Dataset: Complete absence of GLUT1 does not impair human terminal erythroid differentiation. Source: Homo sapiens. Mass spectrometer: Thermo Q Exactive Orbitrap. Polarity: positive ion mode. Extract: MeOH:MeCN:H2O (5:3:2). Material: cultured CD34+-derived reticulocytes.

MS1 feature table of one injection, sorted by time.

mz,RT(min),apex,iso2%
162.9068,2.57,2.8e4,-
476.2747,2.57,2.6e4,-
775.5415,2.57,2.4e4,-
779.5756,2.57,1.9e4,-
711.5402,2.57,1.2e4,-
794.5292,2.57,8.2e3,-
838.5098,2.57,6.8e3,-
352.2907,2.57,6.8e3,-
315.1672,2.57,6.7e3,-
171.0995,2.57,5.2e3,-
343.7870,2.58,4.0e4,-
383.3306,2.58,1.4e4,-
802.5334,2.58,8.4e3,-
818.5620,2.58,7.9e3,-
411.7397,2.58,7.4e3,-
297.2400,2.58,1.1e5,-
341.3162,2.58,5.4e4,-
363.2983,2.58,4.9e4,-
275.2581,2.58,3.8e4,-
352.3209,2.58,3.7e4,-
374.3028,2.58,2.6e4,-
320.3157,2.58,1.1e4,-
746.5658,2.58,1.0e4,-
101.0670,2.59,1.3e4,-
112.0636,2.59,1.2e4,-
165.0772,2.59,1.1e4,-
414.2691,2.59,7.1e3,-
371.3159,2.59,6.7e3,-
148.0967,2.59,6.2e3,-
85.0768,2.60,2.7e5,-
140.0818,2.60,2.6e5,-
87.0924,2.60,9.9e4,-
73.0657,2.60,9.4e4,-
98.0718,2.60,7.8e4,-
123.0793,2.60,6.7e4,-
97.0766,2.60,6.1e4,-
71.0613,2.60,3.9e4,-
99.0922,2.60,2.7e4,-
75.0561,2.60,1.5e4,-
427.2451,2.60,1.2e4,-
578.3449,2.60,8.0e3,-
111.5223,2.60,6.3e3,-
863.5133,2.60,5.4e3,-
282.1360,2.61,1.4e5,-
563.2647,2.61,8.4e4,-
300.2893,2.61,3.9e4,-
702.5365,2.61,1.6e4,-
311.1261,2.61,1.5e4,-
185.1146,2.61,1.0e4,-
663.4660,2.61,9.1e3,-
132.1019,2.61,7.4e3,-
108.0812,2.61,6.8e3,-
70.0489,2.61,6.3e3,-
174.9534,2.61,5.4e3,-
658.5091,2.62,2.4e4,-
157.0834,2.62,7.0e3,-
131.9298,2.62,6.1e3,-
146.1175,2.62,5.6e3,-
343.2853,2.63,9.4e4,-
610.1834,2.63,3.8e4,40
480.3079,2.63,3.4e4,-
619.4379,2.63,2.2e4,-
222.1123,2.63,1.5e4,-
720.5451,2.63,1.5e4,-
184.8888,2.63,1.4e4,-
502.2907,2.63,1.4e4,-
289.1767,2.63,8.6e3,-
407.3458,2.63,7.8e3,-
206.0667,2.63,7.7e3,-
170.1537,2.63,6.5e3,-
526.4305,2.64,1.7e5,6
718.5369,2.64,1.2e5,-
570.4566,2.64,9.2e4,-
614.4827,2.64,6.3e4,-
531.3859,2.64,4.9e4,-
575.4120,2.64,3.8e4,-
382.2712,2.64,3.7e4,-
733.5562,2.64,3.4e4,-
390.3126,2.64,2.8e4,-
116.1436,2.64,2.6e4,-
828.5499,2.64,2.1e4,-
412.2945,2.64,1.8e4,-
772.5499,2.64,1.2e4,-
727.5691,2.64,1.0e4,-
224.9879,2.64,1.0e4,-
636.4586,2.64,8.0e3,-
103.1315,2.64,7.2e3,-
856.5794,2.64,6.9e3,-
122.9642,2.64,6.9e3,-
301.1407,2.64,6.8e3,-
369.3511,2.64,5.5e3,-
482.4043,2.64,1.9e5,-
487.3597,2.64,1.0e5,-
89.5073,2.64,4.1e4,-
326.3048,2.64,3.4e4,-
510.4356,2.65,2.3e4,-
239.1486,2.65,1.5e4,-
465.3781,2.65,8.8e3,-
200.0929,2.65,7.3e3,-
85.0767,2.66,2.3e5,-
87.0923,2.66,6.8e4,-
195.1225,2.66,5.4e4,-
128.1182,2.66,3.5e4,-
120.0558,2.66,2.8e4,-
148.0868,2.66,2.4e4,-
160.0742,2.66,1.5e4,-
126.0663,2.66,1.0e4,-
123.0666,2.66,6.0e3,-
118.0653,2.66,5.9e3,-
96.0687,2.67,2.4e4,-
425.2863,2.67,1.7e4,-
177.0769,2.67,6.7e3,-
399.3074,2.68,2.7e5,3
394.3520,2.68,2.5e5,4
438.3782,2.68,2.4e5,4
350.3259,2.68,1.2e5,-
311.2551,2.68,1.2e5,-
151.0963,2.68,9.7e4,-
422.3832,2.68,8.4e4,-
378.3571,2.68,7.9e4,-
466.4095,2.68,4.4e4,-
520.3388,2.68,2.5e4,-
334.3308,2.68,2.2e4,-
421.3514,2.68,2.2e4,-
107.0706,2.68,2.1e4,-
223.0633,2.69,2.5e5,-
537.1485,2.69,2.1e5,28
355.0693,2.69,1.5e5,14
575.1042,2.69,1.3e5,35
519.1381,2.69,1.0e5,32
377.3255,2.69,9.4e4,-
333.2993,2.69,5.9e4,-
281.0508,2.69,3.6e4,-
224.0623,2.69,3.2e4,-
445.1191,2.69,3.1e4,-
248.0586,2.69,2.9e4,-
744.5525,2.69,2.7e4,-
225.0601,2.69,2.6e4,-
149.0447,2.69,2.4e4,-
190.0712,2.69,1.9e4,-
532.3390,2.69,1.8e4,-
298.0812,2.69,1.3e4,-
344.2885,2.69,1.2e4,-
130.0863,2.69,8.8e3,-
415.2816,2.69,8.0e3,-
172.1523,2.69,6.7e3,-
560.3337,2.69,1.2e4,-
575.4773,2.69,8.8e3,-
223.9881,2.70,9.1e4,-
289.2733,2.70,1.2e4,-
438.2972,2.71,4.3e4,-
369.2606,2.71,1.6e4,-
460.2790,2.71,7.7e3,-
734.5603,2.72,9.4e3,-
762.5979,2.72,8.7e3,-
817.5800,2.72,7.9e3,-
821.5250,2.74,1.4e4,-
385.3459,2.74,1.0e4,-
787.6655,2.74,9.2e3,-
119.0898,2.74,9.0e3,-
778.4766,2.74,8.7e3,-
398.2256,2.74,8.3e3,-
822.6343,2.74,8.0e3,-
144.1018,2.74,7.6e3,-
99.0140,2.74,6.7e3,-
313.2731,2.74,6.4e3,-
140.9511,2.74,6.3e3,-
837.6773,2.74,5.7e3,-
704.5771,2.75,2.0e5,-
762.5031,2.75,2.0e5,-
808.5834,2.75,1.1e5,-
732.5525,2.75,6.5e4,-
560.5006,2.75,3.9e4,-
178.9905,2.75,1.8e4,-
816.5768,2.75,1.5e4,-
368.4246,2.75,1.2e4,-
829.5538,2.75,1.1e4,-
429.3722,2.75,1.0e4,-
185.0765,2.75,9.4e3,-
790.6199,2.75,8.2e3,-
833.5856,2.75,6.3e3,-
824.6488,2.75,6.2e3,-
793.5915,2.75,5.9e3,-
464.3130,2.75,6.0e4,-
784.4857,2.75,3.2e4,-
800.5796,2.75,1.3e4,-
200.9721,2.75,1.2e4,-
486.2947,2.75,1.2e4,-
103.1315,2.75,6.9e3,-
221.9936,2.75,6.5e3,-
548.3336,2.76,7.1e3,-
111.5220,2.76,6.6e3,-
256.2630,2.77,1.7e5,-
397.7240,2.77,1.6e4,-
164.1011,2.77,1.1e4,-
101.0350,2.77,6.7e3,-
97.0765,2.78,6.2e4,-
538.5186,2.78,5.6e4,-
461.3229,2.78,2.3e4,-
520.5081,2.78,2.2e4,-
